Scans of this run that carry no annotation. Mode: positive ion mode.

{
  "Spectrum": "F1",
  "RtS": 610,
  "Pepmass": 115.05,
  "mz": [115.050, 115.076, 115.087, 115.095, 115.123],
  "intensity": [49, 21, 33, 100, 22]
}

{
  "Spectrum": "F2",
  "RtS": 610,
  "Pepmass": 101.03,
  "mz": [101.035, 101.071, 101.079, 101.108],
  "intensity": [57, 100, 17, 33]
}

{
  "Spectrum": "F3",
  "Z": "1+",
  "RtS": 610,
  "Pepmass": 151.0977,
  "mz": [105.070, 107.086, 109.065, 109.076, 109.101, 110.072, 111.079, 124.087, 133.101, 134.071, 151.098],
  "intensity": [2, 10, 2, 9, 2, 50, 71, 15, 2, 9, 100]
}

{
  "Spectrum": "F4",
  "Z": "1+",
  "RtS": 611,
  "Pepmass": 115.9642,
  "mz": [115.964, 116.071, 116.107, 116.144],
  "intensity": [5, 33, 23, 100]
}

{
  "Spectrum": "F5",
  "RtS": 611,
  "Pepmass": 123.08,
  "mz": [107.082, 114.959, 123.080],
  "intensity": [5, 4, 100]
}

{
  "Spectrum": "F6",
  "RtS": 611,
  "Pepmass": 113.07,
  "mz": [113.060, 113.071, 113.084, 113.091, 113.108],
  "intensity": [16, 72, 12, 80, 100]
}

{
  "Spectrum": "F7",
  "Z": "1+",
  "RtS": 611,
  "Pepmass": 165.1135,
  "mz": [107.060, 109.076, 110.072, 111.080, 111.092, 119.086, 122.071, 123.067, 123.081, 123.092, 124.087, 125.095, 137.060, 137.096, 138.103, 147.081, 148.087, 165.114],
  "intensity": [9, 3, 3, 3, 12, 8, 19, 12, 4, 16, 50, 10, 5, 5, 11, 3, 31, 100]
}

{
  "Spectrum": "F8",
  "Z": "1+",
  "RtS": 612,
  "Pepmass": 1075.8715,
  "mz": [171.014, 197.011, 198.991, 213.006, 214.986, 229.001, 232.994, 240.983, 247.011, 254.962, 254.999, 256.978, 267.089, 281.105, 297.099, 325.076, 601.485, 769.668],
  "intensity": [25, 10, 15, 40, 40, 100, 11, 9, 27, 25, 21, 15, 21, 21, 20, 24, 56, 28]
}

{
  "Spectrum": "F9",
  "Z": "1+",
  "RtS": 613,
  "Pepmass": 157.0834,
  "mz": [111.075, 115.964, 121.102, 133.974, 139.075, 139.112, 157.084],
  "intensity": [10, 100, 3, 16, 4, 5, 66]
}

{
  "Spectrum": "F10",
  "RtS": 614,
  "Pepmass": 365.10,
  "mz": [185.042, 203.052, 365.103],
  "intensity": [54, 100, 85]
}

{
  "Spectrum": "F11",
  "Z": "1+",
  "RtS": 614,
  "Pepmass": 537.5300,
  "mz": [281.294, 282.279, 299.305],
  "intensity": [21, 100, 12]
}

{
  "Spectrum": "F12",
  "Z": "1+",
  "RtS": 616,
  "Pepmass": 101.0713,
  "mz": [101.035, 101.071, 101.079, 101.108],
  "intensity": [52, 100, 15, 29]
}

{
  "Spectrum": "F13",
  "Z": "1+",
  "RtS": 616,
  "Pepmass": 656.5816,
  "mz": [109.102, 123.117, 239.236, 355.282, 383.315, 411.347, 551.501],
  "intensity": [14, 12, 13, 13, 100, 7, 24]
}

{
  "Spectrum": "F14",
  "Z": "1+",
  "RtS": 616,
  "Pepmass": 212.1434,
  "mz": [119.061, 120.081, 170.190, 181.101, 212.143],
  "intensity": [4, 19, 3, 25, 100]
}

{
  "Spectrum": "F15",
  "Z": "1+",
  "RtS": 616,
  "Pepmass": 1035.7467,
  "mz": [481.315, 757.521, 779.505, 1035.745],
  "intensity": [2, 73, 17, 100]
}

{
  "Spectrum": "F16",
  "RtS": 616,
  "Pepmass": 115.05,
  "mz": [115.050, 115.076, 115.087, 115.095, 115.123],
  "intensity": [66, 18, 37, 100, 26]
}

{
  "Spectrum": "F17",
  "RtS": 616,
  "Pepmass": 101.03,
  "mz": [101.035, 101.071, 101.079, 101.108],
  "intensity": [61, 100, 19, 26]
}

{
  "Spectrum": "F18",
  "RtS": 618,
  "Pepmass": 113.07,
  "mz": [113.060, 113.071, 113.084, 113.090, 113.107],
  "intensity": [13, 53, 10, 79, 100]
}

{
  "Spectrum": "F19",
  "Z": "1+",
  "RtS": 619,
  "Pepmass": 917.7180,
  "mz": [319.224, 597.486, 599.503, 621.484, 637.479, 917.718],
  "intensity": [14, 2, 8, 7, 72, 100]
}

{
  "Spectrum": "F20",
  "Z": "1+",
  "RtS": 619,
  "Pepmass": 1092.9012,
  "mz": [171.014, 197.012, 213.007, 214.985, 229.001, 232.995, 247.010, 254.962, 254.999, 267.090, 281.104, 283.084, 297.101, 325.075, 433.297, 493.265, 601.485, 769.673],
  "intensity": [19, 9, 35, 25, 100, 16, 32, 8, 16, 9, 20, 9, 18, 9, 9, 9, 77, 48]
}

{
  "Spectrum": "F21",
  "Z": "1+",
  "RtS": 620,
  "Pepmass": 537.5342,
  "mz": [281.295, 282.279, 299.305],
  "intensity": [26, 100, 14]
}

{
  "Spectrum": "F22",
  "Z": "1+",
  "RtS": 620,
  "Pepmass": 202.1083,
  "mz": [107.061, 114.956, 120.056, 121.063, 128.951, 134.071, 160.087, 161.082, 162.090, 169.977, 175.097, 178.960, 179.093, 202.109],
  "intensity": [6, 16, 19, 5, 7, 17, 5, 100, 23, 7, 20, 8, 7, 64]
}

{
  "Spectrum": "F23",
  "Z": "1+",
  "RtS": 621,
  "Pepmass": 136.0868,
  "mz": [108.055, 109.011, 109.076, 119.061, 121.089, 136.087],
  "intensity": [1, 4, 30, 6, 1, 100]
}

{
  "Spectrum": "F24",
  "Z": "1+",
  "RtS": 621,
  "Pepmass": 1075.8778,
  "mz": [171.013, 197.011, 198.991, 213.005, 214.986, 229.001, 232.996, 247.012, 254.963, 254.999, 267.090, 281.105, 283.086, 339.093, 433.298, 435.277, 601.484, 769.672],
  "intensity": [17, 19, 6, 27, 30, 100, 13, 19, 15, 11, 15, 17, 14, 6, 12, 6, 46, 19]
}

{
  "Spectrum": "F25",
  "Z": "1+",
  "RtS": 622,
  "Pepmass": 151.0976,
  "mz": [105.070, 107.086, 109.065, 109.076, 109.101, 110.071, 111.079, 124.087, 133.101, 134.071, 151.098],
  "intensity": [3, 12, 4, 7, 3, 49, 73, 15, 3, 12, 100]
}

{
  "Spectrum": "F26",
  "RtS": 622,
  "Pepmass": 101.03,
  "mz": [101.035, 101.071, 101.079, 101.108],
  "intensity": [59, 100, 19, 30]
}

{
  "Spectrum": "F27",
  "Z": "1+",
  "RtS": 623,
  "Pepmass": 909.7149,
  "mz": [335.219, 575.499, 629.475, 653.474, 891.726, 909.714],
  "intensity": [57, 6, 30, 36, 2, 100]
}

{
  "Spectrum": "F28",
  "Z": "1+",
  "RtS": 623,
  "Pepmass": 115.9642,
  "mz": [115.964, 116.017, 116.071, 116.107, 116.144],
  "intensity": [3, 4, 33, 22, 100]
}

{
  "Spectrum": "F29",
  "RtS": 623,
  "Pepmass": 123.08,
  "mz": [120.292, 123.079],
  "intensity": [3, 100]
}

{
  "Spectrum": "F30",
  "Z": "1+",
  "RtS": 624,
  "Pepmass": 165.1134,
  "mz": [107.060, 109.077, 110.072, 111.080, 111.092, 119.086, 122.071, 123.067, 123.092, 124.051, 124.087, 125.095, 136.086, 137.096, 138.103, 147.080, 148.087, 165.114],
  "intensity": [11, 5, 2, 2, 9, 4, 17, 9, 12, 6, 63, 13, 4, 6, 7, 4, 39, 100]
}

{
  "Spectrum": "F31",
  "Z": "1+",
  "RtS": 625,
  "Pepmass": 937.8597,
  "mz": [197.011, 198.991, 213.006, 214.985, 229.001, 230.980, 232.996, 247.012, 248.991, 335.217, 336.222, 435.279, 449.290, 654.476, 655.483, 656.492, 657.499, 659.259],
  "intensity": [17, 12, 30, 35, 100, 9, 20, 28, 4, 5, 3, 4, 4, 3, 12, 4, 12, 4]
}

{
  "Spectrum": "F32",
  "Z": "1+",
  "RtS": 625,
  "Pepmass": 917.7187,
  "mz": [107.086, 109.101, 121.101, 123.117, 263.237, 301.213, 319.224, 597.486, 599.502, 621.484, 637.479, 917.718],
  "intensity": [3, 4, 3, 3, 3, 9, 28, 5, 11, 13, 92, 100]
}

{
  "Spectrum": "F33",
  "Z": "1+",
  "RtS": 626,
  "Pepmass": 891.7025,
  "mz": [121.101, 210.891, 319.223, 355.238, 433.311, 457.351, 573.493, 595.467, 611.461, 613.476, 635.459, 637.481, 886.829, 891.704],
  "intensity": [4, 3, 28, 4, 4, 4, 7, 8, 21, 20, 17, 24, 4, 100]
}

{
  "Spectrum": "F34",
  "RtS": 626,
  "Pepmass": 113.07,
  "mz": [113.060, 113.071, 113.084, 113.090, 113.107],
  "intensity": [15, 69, 10, 71, 100]
}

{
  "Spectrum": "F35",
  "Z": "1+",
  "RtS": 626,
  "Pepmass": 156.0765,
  "mz": [110.071, 114.066, 139.074, 156.080],
  "intensity": [100, 15, 27, 15]
}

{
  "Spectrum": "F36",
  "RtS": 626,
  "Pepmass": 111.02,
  "mz": [110.072, 111.044, 111.055, 111.068, 111.092],
  "intensity": [3, 1, 1, 2, 100]
}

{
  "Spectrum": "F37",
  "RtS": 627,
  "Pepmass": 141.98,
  "mz": [100.051, 100.087, 100.957, 101.071, 111.092, 112.087, 113.964, 118.967, 125.107, 131.974],
  "intensity": [100, 16, 8, 5, 5, 5, 13, 61, 11, 4]
}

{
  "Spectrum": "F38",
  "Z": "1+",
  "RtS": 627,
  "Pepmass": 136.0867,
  "mz": [107.061, 109.011, 109.076, 119.060, 136.087],
  "intensity": [3, 7, 35, 8, 100]
}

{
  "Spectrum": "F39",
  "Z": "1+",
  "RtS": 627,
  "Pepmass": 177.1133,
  "mz": [120.056, 121.076, 136.087, 137.082, 138.102, 155.975, 162.102],
  "intensity": [4, 3, 5, 100, 6, 3, 5]
}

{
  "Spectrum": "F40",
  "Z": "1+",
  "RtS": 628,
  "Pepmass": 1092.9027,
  "mz": [147.119, 171.014, 197.012, 213.006, 214.985, 229.001, 232.998, 247.012, 255.000, 267.089, 281.105, 283.085, 297.099, 325.077, 433.298, 435.276, 601.485, 769.671],
  "intensity": [6, 16, 22, 26, 25, 100, 9, 30, 9, 18, 23, 8, 16, 9, 16, 8, 70, 34]
}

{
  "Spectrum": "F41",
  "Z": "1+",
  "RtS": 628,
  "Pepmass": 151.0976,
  "mz": [105.070, 107.086, 109.065, 109.076, 109.101, 110.071, 111.079, 124.087, 133.101, 134.071, 151.098],
  "intensity": [2, 13, 2, 8, 3, 47, 73, 15, 2, 10, 100]
}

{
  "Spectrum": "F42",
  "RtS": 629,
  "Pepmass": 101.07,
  "mz": [101.035, 101.071, 101.079, 101.108],
  "intensity": [61, 100, 18, 28]
}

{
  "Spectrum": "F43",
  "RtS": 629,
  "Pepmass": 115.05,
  "mz": [101.968, 101.974, 115.050],
  "intensity": [11, 10, 100]
}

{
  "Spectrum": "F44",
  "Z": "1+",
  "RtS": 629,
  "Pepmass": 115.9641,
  "mz": [115.964, 116.071, 116.100, 116.107, 116.143],
  "intensity": [7, 37, 4, 28, 100]
}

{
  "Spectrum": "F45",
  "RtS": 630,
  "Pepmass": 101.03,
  "mz": [101.035, 101.071, 101.079, 101.108],
  "intensity": [60, 100, 19, 29]
}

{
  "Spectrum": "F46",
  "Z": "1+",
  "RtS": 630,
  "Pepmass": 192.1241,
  "mz": [109.076, 110.071, 111.079, 111.092, 112.087, 124.087, 133.076, 134.071, 136.087, 148.087, 149.082, 150.077, 150.102, 151.098, 152.105, 165.113, 175.097, 192.124],
  "intensity": [15, 44, 13, 4, 17, 6, 4, 12, 3, 4, 10, 3, 11, 50, 15, 4, 29, 100]
}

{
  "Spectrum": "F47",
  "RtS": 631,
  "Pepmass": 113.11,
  "mz": [113.060, 113.071, 113.090, 113.107],
  "intensity": [15, 59, 89, 100]
}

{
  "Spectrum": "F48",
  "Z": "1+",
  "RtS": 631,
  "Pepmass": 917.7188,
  "mz": [301.214, 317.209, 318.212, 319.223, 599.503, 621.486, 635.467, 636.467, 637.478, 639.495, 917.717],
  "intensity": [6, 3, 6, 20, 8, 13, 6, 8, 78, 3, 100]
}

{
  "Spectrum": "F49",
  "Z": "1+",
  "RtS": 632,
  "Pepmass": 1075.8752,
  "mz": [171.014, 197.011, 213.006, 214.985, 215.987, 229.001, 230.001, 247.012, 254.961, 254.999, 267.089, 281.106, 283.085, 433.300, 435.279, 601.484, 602.488, 770.672],
  "intensity": [20, 16, 29, 29, 9, 100, 19, 21, 8, 16, 20, 20, 9, 8, 8, 26, 31, 27]
}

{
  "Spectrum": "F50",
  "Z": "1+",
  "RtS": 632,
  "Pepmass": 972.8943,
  "mz": [197.012, 213.006, 214.986, 223.095, 229.001, 232.996, 247.011, 248.991, 327.734, 435.276, 449.291, 642.326, 937.859],
  "intensity": [11, 36, 40, 3, 100, 7, 26, 5, 3, 15, 7, 3, 78]
}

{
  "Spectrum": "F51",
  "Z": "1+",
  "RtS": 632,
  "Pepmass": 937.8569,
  "mz": [197.012, 198.991, 213.006, 214.985, 229.001, 230.980, 232.996, 247.011, 248.992, 335.219, 655.484, 657.507],
  "intensity": [16, 15, 35, 42, 100, 8, 20, 20, 6, 4, 3, 12]
}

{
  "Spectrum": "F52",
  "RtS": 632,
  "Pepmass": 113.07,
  "mz": [111.092, 113.071],
  "intensity": [3, 100]
}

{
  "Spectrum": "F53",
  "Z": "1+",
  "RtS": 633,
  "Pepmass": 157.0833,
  "mz": [111.075, 115.964, 133.975, 139.075, 139.111, 157.084],
  "intensity": [5, 100, 17, 4, 5, 53]
}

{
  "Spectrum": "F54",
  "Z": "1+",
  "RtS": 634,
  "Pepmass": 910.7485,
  "mz": [107.086, 109.101, 119.086, 121.101, 123.117, 135.117, 147.117, 149.132, 151.111, 161.132, 179.143, 259.205, 277.216, 335.219, 599.502, 613.482, 630.483, 654.476],
  "intensity": [35, 35, 27, 46, 23, 42, 34, 27, 23, 32, 100, 19, 91, 33, 44, 31, 22, 40]
}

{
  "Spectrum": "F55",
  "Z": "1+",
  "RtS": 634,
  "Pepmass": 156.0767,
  "mz": [110.072, 114.066, 139.074],
  "intensity": [100, 14, 20]
}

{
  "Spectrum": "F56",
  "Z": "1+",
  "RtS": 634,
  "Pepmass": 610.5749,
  "mz": [109.101, 111.117, 121.101, 135.117, 239.237, 265.252, 285.009, 311.294, 337.309, 355.070],
  "intensity": [14, 5, 5, 5, 3, 6, 3, 100, 88, 3]
}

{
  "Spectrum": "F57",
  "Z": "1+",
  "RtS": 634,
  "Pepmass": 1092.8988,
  "mz": [171.013, 197.013, 213.006, 214.985, 229.001, 232.996, 247.012, 254.998, 267.090, 270.992, 281.104, 283.083, 325.076, 339.093, 433.298, 435.281, 601.484, 769.673],
  "intensity": [22, 9, 32, 31, 100, 11, 12, 7, 12, 8, 22, 8, 20, 8, 11, 9, 75, 50]
}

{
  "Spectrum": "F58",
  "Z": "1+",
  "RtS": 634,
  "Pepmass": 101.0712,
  "mz": [101.035, 101.071, 101.079, 101.108],
  "intensity": [64, 100, 16, 31]
}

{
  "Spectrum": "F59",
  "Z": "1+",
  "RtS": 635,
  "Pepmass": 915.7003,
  "mz": [317.208, 357.239, 599.501, 621.486, 635.463, 915.703],
  "intensity": [84, 4, 5, 6, 100, 89]
}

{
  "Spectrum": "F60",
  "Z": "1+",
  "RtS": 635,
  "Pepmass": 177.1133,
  "mz": [120.056, 136.087, 137.082, 138.102, 155.975, 161.082, 162.102],
  "intensity": [5, 3, 100, 9, 4, 4, 7]
}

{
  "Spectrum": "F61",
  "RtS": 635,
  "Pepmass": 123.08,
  "mz": [123.079, 123.092, 123.117],
  "intensity": [100, 82, 13]
}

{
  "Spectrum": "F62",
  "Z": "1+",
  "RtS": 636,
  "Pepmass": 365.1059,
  "mz": [185.042, 203.052, 365.102],
  "intensity": [51, 100, 72]
}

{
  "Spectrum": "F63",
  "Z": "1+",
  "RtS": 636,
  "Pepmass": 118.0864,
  "mz": [100.112, 115.964, 118.086],
  "intensity": [70, 5, 100]
}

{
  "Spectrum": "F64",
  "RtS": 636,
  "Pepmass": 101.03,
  "mz": [101.035, 101.071, 101.079, 101.108],
  "intensity": [54, 100, 18, 34]
}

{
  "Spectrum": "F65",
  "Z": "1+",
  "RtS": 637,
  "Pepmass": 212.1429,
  "mz": [101.015, 120.081, 170.190, 181.101, 212.143],
  "intensity": [3, 24, 4, 30, 100]
}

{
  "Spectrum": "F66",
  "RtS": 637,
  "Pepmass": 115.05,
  "mz": [115.050, 115.075, 115.087, 115.095, 115.123],
  "intensity": [69, 21, 23, 100, 12]
}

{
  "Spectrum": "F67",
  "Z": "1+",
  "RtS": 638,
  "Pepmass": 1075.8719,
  "mz": [171.014, 197.010, 213.006, 214.986, 229.001, 232.996, 240.983, 247.010, 254.962, 254.998, 267.090, 268.977, 281.104, 297.100, 325.076, 433.297, 601.487, 769.674],
  "intensity": [32, 11, 28, 31, 100, 14, 14, 24, 19, 6, 20, 8, 19, 18, 14, 8, 40, 26]
}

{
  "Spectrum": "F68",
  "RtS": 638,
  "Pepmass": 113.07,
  "mz": [113.060, 113.071, 113.084, 113.090, 113.107],
  "intensity": [18, 67, 13, 83, 100]
}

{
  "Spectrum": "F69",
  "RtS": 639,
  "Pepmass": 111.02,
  "mz": [102.957],
  "intensity": [100]
}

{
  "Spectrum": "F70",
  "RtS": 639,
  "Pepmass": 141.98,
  "mz": [100.051, 100.087, 100.957, 112.087, 113.964, 118.967, 125.108],
  "intensity": [100, 14, 8, 4, 13, 71, 13]
}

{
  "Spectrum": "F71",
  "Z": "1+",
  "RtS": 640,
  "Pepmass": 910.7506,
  "mz": [105.070, 107.086, 109.101, 119.086, 121.101, 123.117, 133.102, 135.117, 147.116, 149.133, 151.112, 161.132, 179.143, 259.205, 277.216, 337.274, 599.504, 613.482],
  "intensity": [12, 22, 18, 13, 23, 15, 16, 16, 16, 11, 35, 14, 10, 10, 100, 9, 28, 32]
}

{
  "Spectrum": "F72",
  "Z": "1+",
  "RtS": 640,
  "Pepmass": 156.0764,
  "mz": [110.072, 114.066, 139.074, 156.080],
  "intensity": [100, 14, 21, 10]
}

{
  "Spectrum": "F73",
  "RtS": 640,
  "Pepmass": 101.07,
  "mz": [101.035, 101.071, 101.079, 101.108],
  "intensity": [53, 100, 20, 26]
}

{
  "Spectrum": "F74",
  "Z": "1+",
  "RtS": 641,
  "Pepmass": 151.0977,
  "mz": [107.086, 109.065, 109.076, 110.072, 111.079, 124.087, 133.101, 134.071, 151.098],
  "intensity": [11, 3, 8, 45, 68, 12, 4, 10, 100]
}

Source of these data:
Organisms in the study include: Homo sapiens, Felis catus
Instrument: qExactive
Extract: 70% methanol swab extract
Method: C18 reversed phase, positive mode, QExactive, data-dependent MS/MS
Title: Fermentation Festival Samples GNPS
Keywords: Fermentation
MassIVE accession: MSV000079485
